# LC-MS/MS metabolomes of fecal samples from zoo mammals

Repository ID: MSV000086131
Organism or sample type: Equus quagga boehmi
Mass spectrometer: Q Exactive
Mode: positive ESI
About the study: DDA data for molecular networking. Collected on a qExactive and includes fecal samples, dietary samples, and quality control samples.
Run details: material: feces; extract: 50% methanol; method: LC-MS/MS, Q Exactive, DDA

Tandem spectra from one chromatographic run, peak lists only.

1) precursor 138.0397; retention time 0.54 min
strong (>30%): 56.9651 84.9597 133.0346
medium (5-30%): 90.9478 100.0243 102.9701 103.0240 115.0239 128.9510
weak (<5%): 67.0545 81.0700 95.0491 95.0858 109.0648

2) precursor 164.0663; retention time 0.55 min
strong (>30%): 100.0242 135.0318 153.0424
medium (5-30%): 82.0137 105.0216 118.0348 123.0318 136.0351
weak (<5%): 105.0331 107.0006 133.0162 133.0342 146.0298 154.0461

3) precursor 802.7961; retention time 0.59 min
strong (>30%): 96.9218 112.8957 114.8931 216.9225 218.9196
medium (5-30%): 80.9478 90.9767 98.9190 106.9509 122.9244 158.9644 208.8907 226.9515 232.8968

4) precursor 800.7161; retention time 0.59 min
strong (>30%): 96.9218 112.8957 114.8931
medium (5-30%): 80.9478 90.9768 98.9190 122.9248 216.9224 218.9188 222.8678 226.9514 232.8968 234.8940 286.7708

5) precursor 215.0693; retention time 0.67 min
strong (>30%): 215.0696
weak (<5%): 125.0710 128.0707 198.2513

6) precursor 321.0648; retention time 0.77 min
strong (>30%): 228.9804 229.0181 246.9817
medium (5-30%): 149.0117 199.0080 211.0079 228.0223
weak (<5%): 154.9815 172.9519 172.9924 222.0128 223.0132 247.0295

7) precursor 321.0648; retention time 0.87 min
strong (>30%): 228.9768 229.0183 246.9797
medium (5-30%): 199.0080 211.0081 223.0118 228.0229
weak (<5%): 149.0122 154.9818 180.9971 241.0218

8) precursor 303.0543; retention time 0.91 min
strong (>30%): 205.0382 223.0488 229.0185 303.0551
medium (5-30%): 116.0705 149.0123 199.0079 211.0079 255.0335 285.1091
weak (<5%): 81.0335 84.0807 128.0707 209.0592

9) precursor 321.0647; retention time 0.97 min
strong (>30%): 229.0183 246.9785
medium (5-30%): 149.0123 199.0083 211.0080 228.9766
weak (<5%): 154.9819 173.1290 180.9982 228.0224 247.0286

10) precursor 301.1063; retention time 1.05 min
strong (>30%): 221.0104
medium (5-30%): 203.0002 209.0603 221.0863
weak (<5%): 133.1010 164.9845 203.1545 222.0131 231.0046 238.9289

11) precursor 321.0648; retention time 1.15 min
strong (>30%): 229.0183 246.9789
medium (5-30%): 199.0078 211.0076 228.9695
weak (<5%): 149.0122 228.0220

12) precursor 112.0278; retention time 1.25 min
strong (>30%): 84.0149 93.0202
medium (5-30%): 56.9651 75.0097 90.0150
weak (<5%): 57.0338 99.0202 112.0279

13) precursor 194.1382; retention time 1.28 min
strong (>30%): 149.0121 164.9846 165.9867 166.9849
medium (5-30%): 109.9586 112.9908 131.0015 135.0441 148.0754 148.9897 149.9924 150.9905 167.0224 177.0070

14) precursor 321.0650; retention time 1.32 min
strong (>30%): 229.0183 246.9784
medium (5-30%): 149.0122 164.9844 199.0080 211.0075 221.0107 228.9760
weak (<5%): 172.9926 247.0763

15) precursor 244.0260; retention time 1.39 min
strong (>30%): 221.0105
medium (5-30%): 158.9802 164.9843 202.9999
weak (<5%): 101.0598 128.0707 146.9737 198.1122 202.9699 214.9400 218.9950 226.0335 226.1060 244.0252

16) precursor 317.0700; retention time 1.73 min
strong (>30%): 243.0341 317.0710
medium (5-30%): 163.0281 187.0083 199.0077 213.0236 219.0540 222.0759 225.0235 229.0186 237.0644 240.0857 269.0500
weak (<5%): 154.9819

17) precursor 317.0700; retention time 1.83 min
strong (>30%): 243.0342 317.0709
medium (5-30%): 187.0077 219.0539 222.0757 225.0237 237.0646 269.0498
weak (<5%): 168.9972 170.0807 213.0236 239.1018 240.0865 242.0394

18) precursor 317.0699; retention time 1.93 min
strong (>30%): 243.0341 317.0705
medium (5-30%): 170.0814 187.0085 219.0538 225.0233 237.0648 242.0379 269.0505
weak (<5%): 84.0809 213.0228 222.0763

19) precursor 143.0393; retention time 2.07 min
strong (>30%): 120.0236
medium (5-30%): 97.0076 98.0600 102.0130 102.0219
weak (<5%): 55.0545 60.9578 78.9970 84.9598 97.0648 101.0250 118.9678 125.0595

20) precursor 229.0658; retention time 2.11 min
strong (>30%): 154.9817 164.9844 199.0078 209.0598
medium (5-30%): 113.9636 135.0233 155.0294 172.9923 173.0390 180.9972 188.0004 205.9875 211.0078 229.0671

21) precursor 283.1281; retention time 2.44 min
strong (>30%): 84.0807 112.0756 130.0863 204.1017 218.0812 220.0961 235.1076 236.0916 247.1077 248.0914 265.1187 266.1021 283.1322
medium (5-30%): 222.1124

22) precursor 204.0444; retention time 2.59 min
strong (>30%): 145.0075 163.0179 181.0286
medium (5-30%): 121.9578 145.0646 151.0182
weak (<5%): 81.0004 101.0595 124.1120 133.0076 135.0231 139.9821 158.0600 186.1482

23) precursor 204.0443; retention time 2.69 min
strong (>30%): 145.0075 163.0179 181.0286
medium (5-30%): 121.9579 145.0648 151.0180
weak (<5%): 81.0005 97.0076 100.0756 133.0078 139.9821 162.0309 186.0337

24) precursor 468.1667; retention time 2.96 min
strong (>30%): 313.1066
medium (5-30%): 84.0810 148.0428 233.0813 281.0808 295.0958 299.0920 311.1279 331.1169 337.1064 355.1170 373.1281 391.1398
weak (<5%): 253.0844

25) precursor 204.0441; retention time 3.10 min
strong (>30%): 145.0075 163.0179 181.0285
medium (5-30%): 121.9578 151.0181
weak (<5%): 81.0006 97.0075 125.0022 133.0076 139.9819 162.0304 186.0336

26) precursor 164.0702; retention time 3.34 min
strong (>30%): 100.0243 118.0349
medium (5-30%): 82.0137 105.0335 115.0866 121.9579 123.0401 123.9548 141.0506 149.0121 164.0702
weak (<5%): 131.0015 136.0758 139.9821

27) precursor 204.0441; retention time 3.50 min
strong (>30%): 145.0075 163.0180 181.0286
medium (5-30%): 121.9578 139.9819 151.0182
weak (<5%): 81.0006 133.0078 139.9702 162.0310

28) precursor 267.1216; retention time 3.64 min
strong (>30%): 81.0698 95.0856 97.0650 99.0440 107.0488 125.0596 135.0441 161.1323 169.0858 203.1430 209.1160 231.1369 249.1473 267.1203

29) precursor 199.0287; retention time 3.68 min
strong (>30%): 106.9919 125.0025 158.0028 176.0134
medium (5-30%): 74.0964 97.0076 115.9641 148.0183 152.1065
weak (<5%): 100.0757 107.0856 121.1011 128.9507 135.0804

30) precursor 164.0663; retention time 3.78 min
strong (>30%): 100.0243 118.0348
medium (5-30%): 82.0137 105.0335 115.0865 121.9579 123.0401 123.9548 149.0121
weak (<5%): 131.0015 132.0493 136.0754 141.0507 164.0689

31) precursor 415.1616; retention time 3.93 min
strong (>30%): 245.0694 263.0799
medium (5-30%): 227.0587 268.0842 415.1644
weak (<5%): 286.0969

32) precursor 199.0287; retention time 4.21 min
strong (>30%): 106.9919 125.0025 158.0028 176.0134
medium (5-30%): 74.0964 97.0076 115.9641 130.0083 148.0182
weak (<5%): 78.9971 100.0756 128.9509 133.9747 146.9615

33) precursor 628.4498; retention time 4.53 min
strong (>30%): 285.2167 568.4318 628.4521
medium (5-30%): 231.1704 338.2677 398.2908 423.3578
weak (<5%): 72.0808 86.0965 140.1433 291.1688 302.2432 320.2580 483.3782

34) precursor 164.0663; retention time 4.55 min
strong (>30%): 100.0243 118.0348
medium (5-30%): 82.0137 105.0335 115.0866 121.9578 123.0402 123.9548 141.0509 149.0121
weak (<5%): 131.0015

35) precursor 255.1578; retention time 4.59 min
strong (>30%): 81.0699 93.0698 111.0806 121.1009 159.1166 167.1432 173.1327 177.1273 191.1428 195.1380 201.1276 219.1381 237.1479 255.1556

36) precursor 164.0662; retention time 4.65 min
strong (>30%): 100.0242 118.0348
medium (5-30%): 82.0137 105.0335 115.0865 121.9578 123.0401 141.0507 149.0121
weak (<5%): 123.9548 131.0014 132.0491

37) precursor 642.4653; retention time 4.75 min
strong (>30%): 324.2528 384.2739 582.4469 642.4679
medium (5-30%): 228.1592 242.1752
weak (<5%): 299.2325 316.2582 395.3291 455.3485 564.4335 565.4229

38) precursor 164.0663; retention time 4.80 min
strong (>30%): 100.0243 118.0348
medium (5-30%): 82.0137 105.0335 115.0865 121.9578 123.0401 141.0507 149.0121
weak (<5%): 123.9547 131.0015 132.0494

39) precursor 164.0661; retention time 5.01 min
strong (>30%): 100.0242 118.0348
medium (5-30%): 82.0137 105.0335 115.0865 121.9578 123.0401 141.0506 149.0121
weak (<5%): 123.9549 131.0013

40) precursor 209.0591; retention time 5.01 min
strong (>30%): 84.9596 125.9861 135.0231 209.0597
medium (5-30%): 102.9701 123.0232 125.9534 133.0076 143.9967 149.0595 153.0338 161.0387 173.0387 191.0493

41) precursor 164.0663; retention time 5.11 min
strong (>30%): 100.0243 118.0348
medium (5-30%): 82.0137 105.0335 115.0866 121.9578 123.0401 149.0121
weak (<5%): 123.9549 131.0014 132.0493 141.0508

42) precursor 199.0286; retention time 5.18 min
strong (>30%): 106.9919 115.9641 125.0025 158.0028 176.0134
medium (5-30%): 74.0964 97.0076 128.9506 130.0081 133.9748 148.0183
weak (<5%): 100.0755 146.9614 158.1541

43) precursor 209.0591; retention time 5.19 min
strong (>30%): 84.9596 125.9862 135.0231 143.9967 209.0598
medium (5-30%): 102.9702 123.0233 153.0337 173.0389
weak (<5%): 117.9595 125.9536 133.0077 149.0597 191.0498

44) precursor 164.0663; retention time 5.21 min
strong (>30%): 100.0242 118.0348
medium (5-30%): 82.0137 105.0334 115.0866 121.9577 123.0401 141.0507 149.0120
weak (<5%): 123.9546 131.0015 132.0492

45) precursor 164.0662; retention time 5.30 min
strong (>30%): 100.0242 118.0348
medium (5-30%): 82.0137 105.0334 115.0865 121.9578 123.0401 141.0506 149.0120
weak (<5%): 107.0490 123.9547 131.0013 132.0493 135.0802

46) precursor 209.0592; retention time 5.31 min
strong (>30%): 84.9597 125.9862 135.0232 209.0599
medium (5-30%): 102.9702 117.9596 123.0232 143.9967 153.0338 173.0390
weak (<5%): 125.9537 161.0391 167.0131 191.0497

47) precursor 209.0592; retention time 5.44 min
strong (>30%): 84.9597 125.9862 209.0599
medium (5-30%): 102.9702 117.9594 123.0233 125.9535 135.0231 143.9967 153.0338 173.0389
weak (<5%): 120.9809 161.0389 191.0494

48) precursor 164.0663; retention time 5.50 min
strong (>30%): 100.0243 118.0349
medium (5-30%): 82.0138 105.0335 115.0866 121.9579 123.0402 141.0509 149.0121
weak (<5%): 123.9547 131.0015

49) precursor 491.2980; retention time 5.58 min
strong (>30%): 98.0600 253.1949 271.2053
medium (5-30%): 213.1639 254.2021 281.2259
weak (<5%): 147.1170 157.1008 159.1166 171.1168 211.1476 289.2167 299.2364 491.2974

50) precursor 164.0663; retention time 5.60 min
strong (>30%): 100.0243 118.0348
medium (5-30%): 82.0137 105.0334 115.0866 121.9577 123.0402 141.0508 149.0120
weak (<5%): 123.9547 131.0015 132.0491

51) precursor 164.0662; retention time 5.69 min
strong (>30%): 100.0243 118.0349
medium (5-30%): 82.0137 105.0335 115.0866 121.9579 123.0402 141.0508 149.0122
weak (<5%): 123.9548 131.0016

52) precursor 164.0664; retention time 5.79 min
strong (>30%): 100.0243 118.0348
medium (5-30%): 82.0138 105.0334 115.0866 121.9580 123.0402 141.0507 149.0121
weak (<5%): 123.9547 131.0015 132.0493

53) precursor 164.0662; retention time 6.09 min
strong (>30%): 100.0242 118.0348
medium (5-30%): 82.0137 105.0334 115.0865 123.0402 141.0507 149.0121
weak (<5%): 121.9578 123.9547 131.0012 132.0493

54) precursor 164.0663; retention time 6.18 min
strong (>30%): 100.0243 118.0348
medium (5-30%): 82.0138 105.0335 115.0866 121.9578 123.0402 141.0508 149.0121
weak (<5%): 123.9548 131.0015 132.0493

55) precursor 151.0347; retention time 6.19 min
strong (>30%): 100.0242 108.0562 113.0710 119.0635 128.0192
medium (5-30%): 87.0041 88.0042 96.0204 97.0095 105.0260 110.0086 111.0202 118.0348 146.0297

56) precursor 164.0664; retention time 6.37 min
strong (>30%): 100.0243 118.0349
medium (5-30%): 82.0137 105.0335 115.0866 123.0402 131.0015 141.0507 149.0121
weak (<5%): 121.9578 123.9550

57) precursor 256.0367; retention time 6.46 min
strong (>30%): 113.0709 171.0212 187.0162 189.0317 215.0118
medium (5-30%): 170.0249 173.0002 205.0273 209.0542 210.0550 212.0487 214.9733 232.9831 233.0220

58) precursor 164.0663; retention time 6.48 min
strong (>30%): 100.0243 118.0348
medium (5-30%): 82.0137 105.0335 115.0866 123.0402 141.0507 149.0121
weak (<5%): 121.9576 123.9548 131.0016 132.0494

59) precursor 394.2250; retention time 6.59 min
strong (>30%): 227.0951 243.0889 245.1058 257.1057 353.1990 371.2102
medium (5-30%): 85.0850 261.1001 275.1154 288.9791 311.1561 335.1878 348.8678

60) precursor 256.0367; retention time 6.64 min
strong (>30%): 113.0710 171.0213 187.0161 189.0315 215.0106
medium (5-30%): 170.0250 173.0000 191.0430 205.0273 209.0541 212.0480 214.9734 233.0215
weak (<5%): 190.9266
